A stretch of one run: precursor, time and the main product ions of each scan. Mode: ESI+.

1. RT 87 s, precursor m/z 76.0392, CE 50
52.2401 65
76.0391 100

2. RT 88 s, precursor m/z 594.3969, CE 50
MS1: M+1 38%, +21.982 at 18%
66.0014 13
68.8481 15
70.5630 11
73.1277 12
102.8510 14
228.4173 100
305.9868 13

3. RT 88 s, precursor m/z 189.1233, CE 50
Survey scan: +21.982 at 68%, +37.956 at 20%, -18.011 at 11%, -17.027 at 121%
44.0494 61
72.0808 81
86.0963 100
107.0733 38

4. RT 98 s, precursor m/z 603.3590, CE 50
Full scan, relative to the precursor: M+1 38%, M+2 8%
86.0964 100
200.1288 5
245.1865 15
333.9162 4

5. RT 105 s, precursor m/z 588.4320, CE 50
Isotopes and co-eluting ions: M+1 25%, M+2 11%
70.0649 100
86.0962 90
120.0811 37
245.1283 15

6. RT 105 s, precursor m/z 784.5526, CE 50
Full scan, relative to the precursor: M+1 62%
86.0963 85
105.9811 19
183.1496 100
211.1441 38
229.1557 36
364.8105 25

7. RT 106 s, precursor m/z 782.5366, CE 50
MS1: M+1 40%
86.0962 71
183.1488 100
211.1439 71
229.1548 12
231.1703 18
281.3039 8
441.3065 14
625.6549 10

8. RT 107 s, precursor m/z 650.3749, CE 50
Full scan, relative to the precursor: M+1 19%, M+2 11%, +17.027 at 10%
86.0963 68
196.2542 4
220.2152 4
228.4109 100
228.4426 12
245.1866 8

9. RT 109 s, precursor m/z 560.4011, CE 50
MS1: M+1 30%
70.0649 100
72.0809 82
86.0963 92
131.8668 51
145.9778 52
272.1438 59

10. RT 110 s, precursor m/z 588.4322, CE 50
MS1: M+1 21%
70.0651 100
72.0808 35
86.0965 91
116.0717 27
239.1832 30
247.7801 33
440.1238 26

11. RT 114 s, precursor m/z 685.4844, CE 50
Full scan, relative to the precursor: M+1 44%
86.0965 63
183.1490 100
211.1450 49
240.7823 10
245.1848 14
271.2926 10
334.7326 9

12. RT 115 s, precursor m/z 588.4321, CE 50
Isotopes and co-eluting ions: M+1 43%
70.0651 100
86.0962 91
204.1817 51
213.7877 49

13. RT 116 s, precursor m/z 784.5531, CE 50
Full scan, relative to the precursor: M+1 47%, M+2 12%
86.0964 64
185.1654 12
229.1547 100
230.1576 11
230.7488 10
653.1729 9
726.6694 10

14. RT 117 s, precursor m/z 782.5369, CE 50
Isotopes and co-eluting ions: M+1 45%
86.0963 57
183.1490 81
211.1442 30
229.1548 100
245.1465 5
245.1848 8
342.2360 6
350.1902 7
358.3992 6
487.5719 6

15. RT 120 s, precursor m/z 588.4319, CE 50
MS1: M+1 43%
70.0650 75
72.0810 59
86.0966 100
96.8727 37
133.1543 38
134.8730 39
189.0515 47
216.2516 38
447.6504 42

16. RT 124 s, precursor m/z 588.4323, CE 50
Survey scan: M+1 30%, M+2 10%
86.0964 100
135.9525 24
258.8524 27
393.1771 25

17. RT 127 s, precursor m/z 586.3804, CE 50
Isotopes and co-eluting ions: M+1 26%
86.0963 100
296.0445 70
430.3603 68
437.3736 76
500.9431 79

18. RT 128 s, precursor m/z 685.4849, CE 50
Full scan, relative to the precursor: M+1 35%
86.0963 56
147.0331 5
183.1491 100
211.1437 46
245.1866 17
342.2383 18
626.4658 5

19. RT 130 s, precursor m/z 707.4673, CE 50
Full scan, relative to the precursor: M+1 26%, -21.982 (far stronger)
86.0968 8
154.0842 17
251.1348 34
267.1674 6
361.3044 6
364.2207 100
366.2364 59

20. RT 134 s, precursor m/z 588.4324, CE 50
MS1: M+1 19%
69.9473 74
70.0650 82
78.5112 53
109.2122 57
123.9653 50
141.3504 47
228.4047 100

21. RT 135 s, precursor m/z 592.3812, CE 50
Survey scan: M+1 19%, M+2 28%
77.8782 100
164.9994 100
306.7969 99
408.8484 100
583.9969 100

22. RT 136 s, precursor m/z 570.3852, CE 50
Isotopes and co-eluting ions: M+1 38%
70.0650 100
72.0806 36
76.9299 23
86.0964 53

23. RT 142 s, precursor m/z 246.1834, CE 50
86.0963 100
87.0996 64

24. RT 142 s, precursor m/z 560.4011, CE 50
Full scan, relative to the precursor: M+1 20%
70.0651 35
72.0806 22
74.9518 14
77.6851 13
151.4025 16
228.4014 100
228.4333 94
286.4809 13

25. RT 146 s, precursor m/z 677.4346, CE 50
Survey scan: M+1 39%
84.2029 21
89.9614 21
92.9399 18
95.3302 17
102.7003 21
173.6123 18
228.3994 65
228.4312 100
311.3958 21
509.0194 20

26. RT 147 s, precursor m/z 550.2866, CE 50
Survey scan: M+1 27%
63.3148 19
64.7777 21
86.0965 81
123.3937 20
180.2840 20
228.4023 100
228.4344 78
344.4683 21
377.4322 20
444.1755 19

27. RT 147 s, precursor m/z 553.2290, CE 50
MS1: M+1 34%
70.0652 79
84.0443 64
120.0810 100
166.0861 46
445.8330 39

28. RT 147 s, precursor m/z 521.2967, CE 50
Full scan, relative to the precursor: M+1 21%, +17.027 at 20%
78.1035 42
93.5144 53
147.6902 55
228.4154 100
233.4525 42
311.0659 49

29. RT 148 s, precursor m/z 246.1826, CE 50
86.0963 100
87.0996 64

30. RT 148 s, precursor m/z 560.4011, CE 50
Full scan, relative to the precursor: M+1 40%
68.9820 53
70.0652 100
72.0808 64
81.8666 47
135.1531 52

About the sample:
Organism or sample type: Escherichia coli
Acquired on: Thermo Orbitrap Exploris 240
Treatment: untreated growth control
Time: 2 h
Strain: clinical isolate
Material: culture supernatant
Dataset: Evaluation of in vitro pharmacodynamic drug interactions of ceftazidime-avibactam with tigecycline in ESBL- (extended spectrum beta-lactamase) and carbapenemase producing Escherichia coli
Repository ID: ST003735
